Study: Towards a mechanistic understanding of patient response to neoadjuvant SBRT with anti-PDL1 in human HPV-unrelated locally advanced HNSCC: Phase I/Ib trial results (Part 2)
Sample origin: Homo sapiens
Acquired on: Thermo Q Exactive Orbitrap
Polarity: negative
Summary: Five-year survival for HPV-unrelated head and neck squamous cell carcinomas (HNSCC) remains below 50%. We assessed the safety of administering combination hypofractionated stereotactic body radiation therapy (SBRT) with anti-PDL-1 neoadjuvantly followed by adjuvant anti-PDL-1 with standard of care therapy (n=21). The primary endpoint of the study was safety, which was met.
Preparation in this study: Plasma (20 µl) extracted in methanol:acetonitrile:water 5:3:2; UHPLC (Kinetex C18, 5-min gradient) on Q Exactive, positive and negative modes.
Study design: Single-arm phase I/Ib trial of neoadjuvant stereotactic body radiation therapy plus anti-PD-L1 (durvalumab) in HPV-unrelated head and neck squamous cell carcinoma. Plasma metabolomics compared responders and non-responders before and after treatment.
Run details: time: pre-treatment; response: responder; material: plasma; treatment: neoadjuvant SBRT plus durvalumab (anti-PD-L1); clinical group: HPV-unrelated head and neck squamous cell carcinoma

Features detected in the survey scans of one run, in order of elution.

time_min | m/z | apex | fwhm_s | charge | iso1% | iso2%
0.43 | 243.909 | 1.5e4 | 21 | - | - | -
0.44 | 118.925 | 2.5e4 | 13 | - | - | -
0.44 | 194.923 | 1.7e4 | 20 | - | - | -
0.44 | 246.886 | 8.1e3 | 20 | - | - | -
0.44 | 322.887 | 5.7e3 | 14 | - | - | -
0.44 | 166.025 | 4.2e3 | 5 | - | - | -
0.44 | 93.019 | 3.4e3 | 4 | - | - | -
0.45 | 149.936 | 6.5e4 | 20 | - | - | -
0.45 | 235.973 | 2.6e4 | 23 | - | - | -
0.45 | 242.943 | 2.1e4 | 22 | - | - | -
0.45 | 222.955 | 8.7e3 | 21 | - | - | -
0.45 | 119.033 | 5.6e3 | 7 | - | - | -
0.45 | 153.913 | 4.9e3 | 5 | - | - | -
0.45 | 109.014 | 4.7e3 | 10 | - | - | -
0.45 | 180.972 | 4.3e3 | 5 | - | - | -
0.45 | 147.019 | 4.2e3 | 3 | - | - | -
0.45 | 96.976 | 4.0e3 | 7 | - | - | -
0.46 | 119.946 | 4.5e3 | 9 | - | - | -
0.47 | 136.893 | 1.0e4 | 10 | - | - | -
0.47 | 261.914 | 7.3e3 | 18 | - | - | -
0.47 | 203.092 | 6.0e3 | 9 | - | - | -
0.47 | 112.026 | 5.8e3 | 13 | - | - | -
0.47 | 180.859 | 5.7e3 | 4 | - | - | -
0.47 | 183.897 | 5.0e3 | 6 | - | - | -
0.47 | 97.028 | 5.0e3 | 8 | - | - | -
0.47 | 126.944 | 4.7e3 | 4 | - | - | -
0.47 | 124.893 | 4.0e3 | 4 | - | - | -
0.48 | 255.822 | 2.1e4 | 24 | - | - | -
0.48 | 83.995 | 5.1e3 | 4 | - | - | -
0.48 | 139.907 | 5.1e3 | 4 | - | - | -
0.49 | 163.951 | 3.7e4 | 22 | - | - | -
0.49 | 163.839 | 1.8e4 | 21 | - | - | -
0.49 | 176.969 | 7.8e3 | 23 | - | - | -
0.49 | 153.867 | 7.4e3 | 24 | - | - | -
0.49 | 318.929 | 7.0e3 | 13 | - | - | -
0.49 | 162.954 | 5.9e3 | 15 | - | - | -
0.49 | 171.040 | 5.3e3 | 4 | - | - | -
0.49 | 154.050 | 4.7e3 | 17 | - | - | -
0.49 | 249.978 | 4.6e3 | 9 | - | - | -
0.50 | 91.029 | 1.7e5 | 4 | - | - | -
0.50 | 193.926 | 4.4e4 | 20 | - | - | -
0.50 | 192.928 | 4.3e4 | 20 | - | - | -
0.50 | 234.975 | 3.5e4 | 22 | - | - | -
0.50 | 207.941 | 2.8e4 | 20 | - | - | -
0.50 | 148.918 | 2.3e4 | 20 | - | - | -
0.50 | 166.923 | 1.5e4 | 20 | - | - | -
0.50 | 145.051 | 1.3e4 | 8 | - | - | -
0.50 | 196.905 | 9.1e3 | 18 | - | - | -
0.50 | 197.903 | 7.3e3 | 20 | - | - | -
0.50 | 167.045 | 6.4e3 | 4 | - | - | -
0.50 | 119.961 | 6.0e3 | 6 | - | - | -
0.50 | 152.915 | 4.8e3 | 4 | - | - | -
0.50 | 336.902 | 4.6e3 | 7 | - | - | -
0.50 | 129.988 | 4.5e3 | 4 | - | - | -
0.50 | 201.077 | 3.8e3 | 3 | - | - | -
0.51 | 177.967 | 3.7e4 | 20 | - | - | -
0.51 | 220.960 | 2.5e4 | 20 | - | - | -
0.51 | 304.914 | 7.7e3 | 20 | - | - | -
0.51 | 264.836 | 5.4e3 | 5 | - | - | -
0.51 | 272.899 | 5.3e3 | 5 | - | - | -
0.52 | 146.922 | 5.4e4 | 20 | - | - | -
0.52 | 236.971 | 1.3e4 | 21 | - | - | -
0.52 | 207.105 | 4.6e3 | 7 | - | - | -
0.53 | 208.939 | 1.5e4 | 16 | - | - | -
0.53 | 147.920 | 1.3e4 | 20 | - | - | -
0.53 | 179.935 | 7.1e3 | 3 | - | - | -
0.53 | 148.938 | 6.4e3 | 15 | - | - | -
0.53 | 123.038 | 5.5e3 | 6 | - | - | -
0.53 | 131.035 | 1.0e4 | 3 | - | - | -
0.54 | 90.932 | 6.1e4 | 19 | - | - | -
0.54 | 463.921 | 3.9e4 | 2 | - | - | -
0.54 | 106.927 | 3.5e4 | 5 | - | - | -
0.54 | 460.924 | 3.5e4 | 3 | - | - | -
0.54 | 118.927 | 2.2e4 | 2 | - | - | -
0.54 | 108.923 | 1.2e4 | 8 | - | - | -
0.55 | 294.993 | 1.7e5 | 1 | - | - | -
0.55 | 217.016 | 1.5e5 | 2 | - | - | -
0.55 | 460.948 | 1.3e5 | 1 | 1 | 49 | -
0.55 | 218.015 | 1.2e5 | 2 | - | - | -
0.55 | 259.007 | 1.1e5 | 1 | - | - | -
0.55 | 494.886 | 5.2e4 | 2 | - | - | -
0.55 | 100.932 | 4.7e4 | 4 | - | - | -
0.55 | 230.459 | 3.7e4 | 1 | - | - | -
0.55 | 116.948 | 1.6e5 | 5 | - | - | -
0.55 | 421.996 | 4.6e4 | 1 | - | - | -
0.56 | 407.033 | 5.8e4 | 2 | - | - | -
0.56 | 408.008 | 4.4e4 | 1 | - | - | -
0.56 | 160.938 | 9.1e4 | 3 | - | - | -
0.56 | 252.946 | 9.0e4 | 2 | - | - | -
0.56 | 442.959 | 8.4e4 | 2 | - | - | -
0.56 | 652.974 | 8.2e4 | 4 | - | - | -
0.56 | 688.909 | 6.4e4 | 3 | - | - | -
0.57 | 303.952 | 1.8e5 | 4 | - | - | -
0.57 | 879.937 | 1.2e5 | 3 | 1 | 72 | -
0.57 | 684.904 | 1.1e5 | 2 | - | - | -
0.57 | 653.973 | 9.4e4 | 2 | - | - | -
0.57 | 258.994 | 8.5e4 | 2 | - | - | -
0.57 | 229.454 | 7.8e4 | 2 | - | - | -
0.57 | 462.413 | 7.0e4 | 1 | - | - | -
0.57 | 279.937 | 6.2e4 | 2 | - | - | -
0.57 | 102.932 | 5.3e4 | 2 | - | - | -
0.58 | 131.961 | 6.3e4 | 2 | - | - | -
0.58 | 189.931 | 1.4e5 | 3 | - | - | -
0.58 | 433.962 | 1.3e5 | 3 | - | - | -
0.58 | 687.911 | 5.8e4 | 2 | - | - | -
0.58 | 160.954 | 5.2e4 | 2 | - | - | -
0.59 | 341.898 | 1.6e5 | 2 | - | - | -
0.59 | 354.994 | 1.5e5 | 3 | - | - | -
0.59 | 158.959 | 1.5e5 | 5 | - | - | -
0.59 | 145.966 | 1.3e5 | 2 | - | - | -
0.59 | 145.941 | 1.2e5 | 3 | - | - | -
0.59 | 103.919 | 6.1e4 | 1 | - | - | -
0.60 | 534.932 | 9.1e4 | 3 | - | - | -
0.60 | 191.241 | 1.9e5 | 2 | - | - | -
0.60 | 200.948 | 1.9e5 | 4 | - | - | -
0.60 | 343.995 | 1.8e5 | 2 | - | - | -
0.60 | 159.956 | 1.3e5 | 4 | - | - | -
0.60 | 97.958 | 1.2e5 | 2 | - | - | -
0.60 | 143.950 | 1.2e5 | 3 | - | - | -
0.60 | 290.983 | 1.1e5 | 3 | - | - | -
0.60 | 344.005 | 1.0e5 | 2 | - | - | -
0.60 | 290.992 | 9.9e4 | 2 | - | - | -
0.60 | 860.966 | 9.5e4 | 3 | - | - | -
0.61 | 191.295 | 1.9e5 | 3 | - | - | -
0.61 | 65.013 | 1.7e5 | 7 | - | - | -
0.61 | 447.958 | 1.7e5 | 5 | - | - | -
0.61 | 356.992 | 1.6e5 | 3 | - | - | -
0.61 | 88.953 | 1.1e5 | 4 | - | - | -
0.61 | 104.927 | 8.5e4 | 2 | - | - | -
0.61 | 164.011 | 1.8e5 | 2 | - | - | -
0.61 | 124.014 | 1.6e5 | 2 | - | - | -
0.62 | 634.988 | 1.6e5 | 4 | - | - | -
0.62 | 88.986 | 8.6e4 | 2 | - | - | -
0.62 | 279.907 | 1.6e5 | 1 | - | - | -
0.63 | 178.942 | 2.0e5 | 1 | - | - | -
0.63 | 132.029 | 1.5e5 | 1 | - | - | -
0.63 | 140.045 | 8.7e4 | 3 | - | - | -
0.63 | 84.008 | 1.5e5 | 3 | - | - | -
0.64 | 350.901 | 1.5e5 | 1 | - | - | -
0.64 | 125.034 | 1.3e5 | 3 | - | - | -
0.64 | 260.999 | 1.0e5 | 2 | - | - | -
0.64 | 111.019 | 1.6e5 | 2 | - | - | -
0.65 | 244.897 | 2.0e5 | 1 | - | - | -
0.65 | 103.951 | 1.4e5 | 1 | - | - | -
0.65 | 258.913 | 1.1e5 | 1 | - | - | -
0.66 | 403.021 | 1.9e5 | 1 | - | - | -
0.66 | 176.009 | 1.8e5 | 1 | - | - | -
0.66 | 253.030 | 1.7e5 | 1 | - | - | -
0.66 | 307.002 | 1.7e5 | 1 | - | - | -
0.66 | 306.919 | 1.7e5 | 1 | - | - | -
0.66 | 335.034 | 1.6e5 | 1 | - | - | -
0.66 | 364.961 | 1.5e5 | 1 | - | - | -
0.66 | 186.956 | 1.4e5 | 2 | - | - | -
0.66 | 389.006 | 1.2e5 | 1 | - | - | -
0.66 | 388.922 | 1.1e5 | 1 | - | - | -
0.66 | 322.932 | 1.1e5 | 1 | - | - | -
0.66 | 172.940 | 1.0e5 | 2 | - | - | -
0.66 | 364.978 | 2.0e5 | 1 | - | - | -
0.66 | 432.966 | 1.9e5 | 1 | - | - | -
0.66 | 169.011 | 1.6e5 | 3 | - | - | -
0.66 | 99.007 | 1.5e5 | 1 | - | - | -
0.66 | 254.926 | 1.5e5 | 2 | - | - | -
0.66 | 142.011 | 1.4e5 | 1 | - | - | -
0.66 | 418.950 | 1.4e5 | 1 | - | - | -
0.66 | 172.022 | 1.3e5 | 1 | - | - | -
0.66 | 166.012 | 1.3e5 | 1 | - | - | -
0.66 | 350.946 | 1.2e5 | 1 | - | - | -
0.66 | 320.034 | 1.0e5 | 1 | - | - | -
0.66 | 240.928 | 9.8e4 | 1 | - | - | -
0.66 | 200.954 | 8.3e4 | 1 | - | - | -
0.66 | 84.989 | 8.2e4 | 1 | - | - | -
0.67 | 293.049 | 1.7e5 | 1 | - | - | -
0.67 | 127.995 | 1.6e5 | 1 | - | - | -
0.67 | 384.974 | 1.5e5 | 1 | - | - | -
0.67 | 362.992 | 1.4e5 | 2 | - | - | -
0.67 | 73.028 | 1.4e5 | 4 | - | - | -
0.67 | 130.050 | 1.2e5 | 1 | - | - | -
0.67 | 99.005 | 9.8e4 | 1 | - | - | -
0.67 | 87.044 | 8.1e4 | 1 | - | - | -
0.69 | 500.881 | 1.7e5 | 2 | - | - | -
0.69 | 81.033 | 1.4e5 | 2 | - | - | -
0.70 | 710.739 | 1.5e5 | 3 | - | - | -
0.70 | 78.958 | 1.4e5 | 14 | - | - | -
0.70 | 732.721 | 1.1e5 | 2 | - | - | -
0.71 | 816.726 | 1.9e5 | 2 | - | - | -
0.71 | 91.029 | 1.5e5 | 4 | - | - | -
0.71 | 830.742 | 1.3e5 | 2 | - | - | -
0.71 | 718.706 | 1.2e5 | 2 | - | - | -
0.71 | 112.050 | 1.2e5 | 3 | - | - | -
0.71 | 232.059 | 1.1e5 | 2 | - | - | -
0.71 | 178.972 | 9.5e4 | 4 | - | - | -
0.71 | 118.049 | 7.5e4 | 2 | - | - | -
0.71 | 948.741 | 1.5e5 | 2 | - | - | -
0.71 | 213.085 | 1.4e5 | 4 | - | - | -
0.71 | 696.722 | 1.3e5 | 3 | - | - | -
0.71 | 844.754 | 1.3e5 | 1 | - | - | -
0.71 | 906.695 | 1.0e5 | 4 | - | - | -
0.71 | 786.693 | 9.6e4 | 2 | - | - | -
0.71 | 213.049 | 8.4e4 | 2 | - | - | -
0.71 | 962.756 | 8.0e4 | 1 | - | - | -
